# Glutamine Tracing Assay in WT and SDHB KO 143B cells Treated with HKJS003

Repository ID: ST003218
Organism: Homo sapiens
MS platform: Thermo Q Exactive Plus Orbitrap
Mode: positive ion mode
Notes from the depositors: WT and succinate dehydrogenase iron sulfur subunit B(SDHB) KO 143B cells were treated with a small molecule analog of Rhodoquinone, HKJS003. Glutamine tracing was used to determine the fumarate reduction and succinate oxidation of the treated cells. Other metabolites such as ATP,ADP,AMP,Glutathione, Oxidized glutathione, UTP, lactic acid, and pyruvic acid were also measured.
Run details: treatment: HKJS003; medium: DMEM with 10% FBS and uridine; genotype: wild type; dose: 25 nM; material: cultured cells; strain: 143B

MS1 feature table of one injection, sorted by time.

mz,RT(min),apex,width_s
161.108,4.90,7.9e4,9
214.099,4.90,6.6e4,19
196.111,4.90,6.2e4,13
77.039,4.90,6.1e4,12
387.085,4.90,5.4e4,12
365.207,4.90,5.2e4,55
394.161,4.90,5.1e4,13
246.152,4.90,4.6e4,151
232.170,4.90,4.2e4,144
336.311,4.90,4.2e4,52
787.605,4.90,4.0e4,12
280.163,4.90,4.0e4,38
136.064,4.90,4.0e4,9
702.536,4.90,3.3e4,12
175.108,4.90,2.8e4,20
105.045,4.92,8.5e4,22
421.138,4.92,7.9e4,20
219.033,4.92,5.3e4,9
518.214,4.92,5.2e4,10
318.300,4.92,5.0e4,17
134.071,4.92,4.5e4,14
459.326,4.92,4.0e4,19
259.191,4.92,3.9e4,14
172.147,4.92,3.7e4,26
186.004,4.92,3.1e4,38
132.166,4.92,3.0e4,25
166.081,4.95,3.0e5,7
120.078,4.95,2.4e5,7
194.085,4.95,1.6e5,17
244.064,4.95,1.1e5,14
174.149,4.95,5.9e4,196
166.155,4.95,5.8e4,10
146.118,4.95,5.7e4,32
169.097,4.95,5.1e4,17
137.082,4.95,5.0e4,49
449.010,4.95,4.7e4,10
93.070,4.95,4.0e4,12
276.144,4.95,3.9e4,14
168.138,4.95,3.5e4,48
133.064,4.95,3.3e4,62
168.102,4.95,3.3e4,30
319.284,4.95,3.1e4,25
158.118,4.97,3.0e5,16
193.134,4.97,6.9e4,210
209.069,4.97,5.3e4,19
221.074,4.97,4.7e4,155
536.374,4.97,4.7e4,20
476.102,4.97,4.2e4,16
191.130,4.97,4.2e4,25
468.390,4.97,3.2e4,48
229.155,5.00,1.8e5,19
294.155,5.00,8.6e4,22
270.109,5.00,6.3e4,22
255.145,5.00,5.4e4,19
385.178,5.00,4.3e4,46
178.036,5.00,4.0e4,23
180.138,5.00,3.5e4,30
663.454,5.00,3.5e4,25
252.049,5.02,4.7e4,22
144.066,5.02,4.4e4,32
205.086,5.02,3.7e4,22
515.413,5.02,3.5e4,17
208.064,5.02,3.1e4,10
113.091,5.02,2.6e4,13
230.175,5.04,2.9e4,7
476.307,5.04,2.6e4,12
154.990,5.07,1.5e5,6
250.043,5.07,1.1e5,14
246.152,5.07,3.7e4,22
222.149,5.07,3.1e4,6
170.129,5.07,2.9e4,17
189.074,5.09,5.5e4,10
152.107,5.09,4.3e4,39
289.041,5.09,3.9e4,23
222.112,5.09,3.5e4,22
183.088,5.09,2.8e4,10
120.066,5.09,2.7e4,10
258.206,5.09,2.6e4,20
160.097,5.09,2.3e4,9
97.992,5.12,4.4e4,29
212.033,5.12,3.8e4,19
185.165,5.12,3.1e4,14
96.064,5.12,2.8e4,14
150.055,5.12,2.6e4,13
148.087,5.12,2.2e4,10
141.051,5.14,5.1e4,20
220.206,5.14,2.9e4,14
167.118,5.14,2.3e4,6
134.071,5.14,2.0e4,6
357.147,5.17,6.8e4,120
74.095,5.17,6.4e4,26
144.928,5.19,1.5e5,14
200.176,5.19,1.1e5,13
122.007,5.19,3.5e4,12
456.186,5.19,2.7e4,6
140.037,5.21,1.4e5,16
215.158,5.21,4.2e4,100
165.068,5.21,3.6e4,16
455.188,5.21,3.5e4,6
237.185,5.21,3.4e4,9
134.081,5.21,3.0e4,16
198.185,5.21,2.7e4,10
139.040,5.24,1.6e5,16
251.077,5.24,5.7e4,19
78.956,5.24,3.8e4,19
250.080,5.26,1.7e5,16
74.099,5.26,6.1e4,26
186.076,5.26,2.5e4,12
210.114,5.29,2.2e5,16
105.045,5.29,8.8e4,10
159.028,5.29,5.9e4,14
192.090,5.29,5.8e4,16
266.054,5.29,5.3e4,16
251.201,5.29,4.8e4,90
229.095,5.29,4.5e4,16
137.059,5.29,3.2e4,14
687.201,5.29,3.0e4,13
122.072,5.31,1.4e5,163
216.058,5.31,9.4e4,32
253.056,5.31,5.9e4,14
161.022,5.31,5.0e4,14
163.133,5.31,5.0e4,129
248.237,5.31,2.8e4,17
167.154,5.33,9.1e4,9
371.163,5.33,6.7e4,59
127.123,5.33,4.9e4,61
231.074,5.33,4.9e4,9
143.118,5.33,4.5e4,36
236.165,5.33,4.3e4,16
164.120,5.33,4.0e4,48
183.149,5.33,3.8e4,19
163.123,5.33,3.2e4,33
222.149,5.33,3.1e4,12
236.060,5.33,2.8e4,9
94.066,5.36,1.5e5,17
348.174,5.36,7.3e4,22
261.043,5.36,5.5e4,13
146.060,5.36,4.9e4,20
137.071,5.36,4.1e4,32
192.040,5.36,3.9e4,17
121.102,5.36,3.2e4,12
253.130,5.36,2.9e4,25
101.060,5.36,2.8e4,27
132.107,5.38,3.4e5,14
192.066,5.38,2.6e5,14
203.082,5.38,1.6e5,14
148.097,5.38,1.6e5,17
136.076,5.38,1.5e5,17
236.124,5.38,1.2e5,33
156.077,5.38,1.1e5,46
132.092,5.38,1.1e5,10
370.234,5.38,9.2e4,13
326.193,5.38,8.6e4,16
134.109,5.38,8.4e4,13
786.601,5.38,7.6e4,17
132.086,5.38,6.0e4,12
132.117,5.38,5.8e4,12
416.261,5.38,5.6e4,10
185.129,5.38,5.2e4,29
168.069,5.38,5.1e4,16
732.553,5.38,4.7e4,10
188.129,5.38,4.5e4,16
263.082,5.38,4.2e4,43
120.045,5.38,4.1e4,12
150.055,5.38,3.9e4,16
131.156,5.38,3.9e4,30
121.040,5.38,3.7e4,45
200.128,5.38,3.5e4,25
124.059,5.38,3.2e4,17
221.092,5.41,2.5e5,13
154.084,5.41,1.5e5,12
190.108,5.41,1.3e5,48
132.089,5.41,5.8e4,9
132.151,5.41,5.3e4,16
271.073,5.41,5.1e4,30
319.055,5.41,5.0e4,22
217.092,5.41,4.5e4,14
97.065,5.41,3.4e4,16
132.098,5.43,3.1e5,12
222.117,5.43,1.7e5,17
132.096,5.43,1.4e5,19
107.967,5.43,1.3e5,17
760.585,5.43,1.2e5,14
132.112,5.43,1.2e5,9
210.079,5.43,1.1e5,16
183.113,5.43,8.2e4,19
148.994,5.43,6.9e4,19
175.087,5.43,5.6e4,13
788.613,5.43,4.4e4,9
213.094,5.43,4.3e4,40
185.117,5.43,4.2e4,27
514.312,5.43,4.1e4,9
319.116,5.43,4.0e4,12
341.098,5.43,3.9e4,23
230.175,5.43,3.8e4,17
228.123,5.43,3.0e4,10
161.096,5.43,3.0e4,100
168.113,5.43,2.9e4,27
194.085,5.45,1.8e5,40
144.102,5.45,1.7e5,20
177.063,5.45,9.0e4,17
135.103,5.45,4.1e4,12
168.123,5.45,3.8e4,14
198.113,5.45,3.6e4,26
253.155,5.45,3.3e4,10
387.154,5.45,3.3e4,16
702.537,5.45,3.1e4,29
113.110,5.45,2.8e4,9
78.956,5.45,2.4e4,14
168.077,5.48,2.8e5,16
329.142,5.48,9.1e4,16
206.154,5.48,4.6e4,27
158.081,5.48,4.5e4,22
277.151,5.48,4.3e4,13
280.162,5.48,3.9e4,12
83.086,5.48,3.8e4,36
166.098,5.48,3.1e4,13
197.154,5.48,3.0e4,16
108.057,5.48,2.7e4,10
162.076,5.50,9.7e4,19
105.045,5.50,7.9e4,16
203.223,5.50,3.6e4,36
147.055,5.50,2.2e4,23
198.088,5.53,7.9e4,19
154.087,5.53,7.7e4,52
132.056,5.53,7.2e4,19
150.128,5.53,3.7e4,36
182.165,5.53,3.1e4,14
167.093,5.55,3.1e5,14
219.098,5.55,1.9e5,19
241.080,5.55,1.0e5,17
225.111,5.55,9.6e4,17
179.100,5.55,7.2e4,14
135.061,5.55,7.1e4,16
135.067,5.55,6.5e4,24
163.073,5.55,6.1e4,12
235.090,5.55,5.8e4,35
153.091,5.55,4.8e4,42
248.104,5.55,4.4e4,16
167.016,5.55,4.1e4,16
177.114,5.55,3.1e4,9
270.072,5.57,2.6e5,16
225.105,5.57,2.6e5,17
271.166,5.57,2.4e5,16
121.081,5.57,1.8e5,16
247.087,5.57,1.5e5,16
85.029,5.57,1.4e5,7
239.106,5.57,1.1e5,12
124.041,5.57,8.8e4,48
212.054,5.57,8.2e4,12
261.088,5.57,4.3e4,12
202.010,5.57,3.6e4,7
208.085,5.60,3.2e5,16
76.076,5.60,1.5e5,23
204.112,5.60,1.4e5,7
177.090,5.60,1.2e5,22
167.087,5.60,8.6e4,19
226.097,5.60,4.1e4,10
144.066,5.60,3.8e4,13
536.374,5.60,3.4e4,12
266.062,5.60,3.2e4,9
208.098,5.62,2.1e5,17
290.086,5.62,1.8e5,16
268.104,5.62,9.9e4,23
306.060,5.62,8.1e4,17
247.093,5.62,6.8e4,14
149.082,5.62,5.2e4,48
105.074,5.62,5.1e4,37
182.118,5.62,4.7e4,30
220.170,5.62,4.2e4,9
164.071,5.62,3.8e4,7
146.980,5.65,2.0e5,154
85.029,5.65,1.8e5,11
180.028,5.65,1.4e5,13
105.045,5.65,8.9e4,16
357.203,5.65,7.1e4,9
174.014,5.65,6.0e4,13
205.121,5.65,5.4e4,10
180.102,5.65,3.6e4,100
167.082,5.65,3.3e4,19
165.102,5.65,3.2e4,19
263.061,5.65,3.0e4,13
81.045,5.67,2.6e5,246
309.038,5.67,6.4e4,10
161.096,5.67,5.7e4,14
145.050,5.67,5.0e4,17
136.112,5.67,4.9e4,198
86.123,5.67,3.5e4,6
118.081,5.69,1.8e5,20
140.037,5.69,1.0e5,10
204.115,5.69,1.0e5,10
160.097,5.69,4.8e4,40
483.409,5.69,4.7e4,12
186.004,5.69,4.6e4,19
241.216,5.69,4.5e4,13
198.017,5.69,3.9e4,91
277.151,5.69,3.2e4,14
130.087,5.72,3.2e5,16
80.050,5.72,2.9e5,14
79.042,5.72,1.5e5,22
139.040,5.72,1.1e5,16
294.061,5.72,9.2e4,11
94.046,5.72,7.7e4,35
115.076,5.72,5.4e4,9
155.081,5.72,4.1e4,48
192.175,5.72,3.6e4,16
118.082,5.74,3.4e5,11
307.044,5.74,2.1e5,16
269.088,5.74,8.4e4,16
118.076,5.74,6.4e4,19
280.139,5.74,5.1e4,11
303.122,5.74,4.9e4,9
213.149,5.77,6.6e4,215
325.105,5.77,6.1e4,10
416.261,5.77,5.0e4,9
377.229,5.77,4.9e4,13
154.990,5.77,4.7e4,56
174.132,5.77,4.7e4,33
336.311,5.77,4.6e4,22
97.065,5.77,4.4e4,17
209.069,5.77,4.4e4,46
178.036,5.77,4.3e4,51
140.068,5.79,1.9e5,16
119.084,5.79,1.9e5,17
193.095,5.79,1.1e5,20
156.042,5.79,1.0e5,11
106.087,5.79,8.0e4,35
131.156,5.79,6.2e4,42
72.045,5.79,5.1e4,10
761.589,5.79,4.9e4,11
168.113,5.79,4.5e4,10
191.085,5.79,4.2e4,11
192.102,5.79,4.1e4,43
191.129,5.79,3.9e4,29
432.281,5.79,3.9e4,16
251.185,5.79,3.7e4,77
81.070,5.79,3.6e4,54
126.055,5.79,3.5e4,9
170.129,5.79,3.5e4,36
85.011,5.79,3.3e4,10
121.102,5.79,2.9e4,46
87.027,5.81,2.8e5,13
98.072,5.81,1.9e5,249
172.040,5.81,1.1e5,11
129.066,5.81,7.2e4,37
209.996,5.81,6.3e4,13
255.196,5.81,6.0e4,123
134.031,5.81,5.7e4,13
105.037,5.81,5.0e4,10
174.113,5.81,4.8e4,55
377.011,5.81,4.8e4,10
146.060,5.84,3.0e5,14
227.079,5.84,2.5e5,10
118.066,5.84,1.9e5,17
118.094,5.84,1.1e5,9
118.078,5.84,9.4e4,7
84.045,5.84,7.4e4,43
170.060,5.84,5.6e4,13
228.036,5.84,5.2e4,9
127.073,5.84,4.7e4,17
118.128,5.84,4.7e4,14
118.102,5.84,4.6e4,9
135.061,5.84,4.5e4,12
143.118,5.84,4.0e4,61
280.163,5.84,3.9e4,16
159.092,5.86,2.0e5,16
132.081,5.86,1.5e5,14
118.095,5.86,1.1e5,12
243.053,5.86,1.0e5,14
258.109,5.86,5.4e4,14
105.001,5.86,5.3e4,9
445.165,5.86,5.2e4,53
105.050,5.86,5.2e4,14
206.095,5.86,5.2e4,17
97.040,5.86,4.7e4,32
405.110,5.86,4.7e4,12
610.185,5.86,4.7e4,66
365.055,5.86,4.2e4,6
343.061,5.86,3.4e4,7
134.071,5.86,3.2e4,29
178.074,5.89,2.3e5,14
126.067,5.89,1.1e5,22
91.055,5.89,8.0e4,33
234.054,5.89,7.9e4,13
213.054,5.89,5.7e4,13
154.123,5.89,5.6e4,126
220.087,5.89,5.4e4,13
420.094,5.89,4.9e4,13
254.081,5.89,4.9e4,12
133.080,5.89,4.0e4,16
130.065,5.89,3.8e4,9
123.092,5.89,2.8e4,20
189.087,5.91,1.6e5,14
144.081,5.91,1.2e5,17
234.015,5.91,9.8e4,13
265.035,5.91,6.8e4,14
195.095,5.91,6.0e4,16
405.200,5.91,5.8e4,82
220.133,5.91,4.3e4,41
160.076,5.91,4.0e4,13
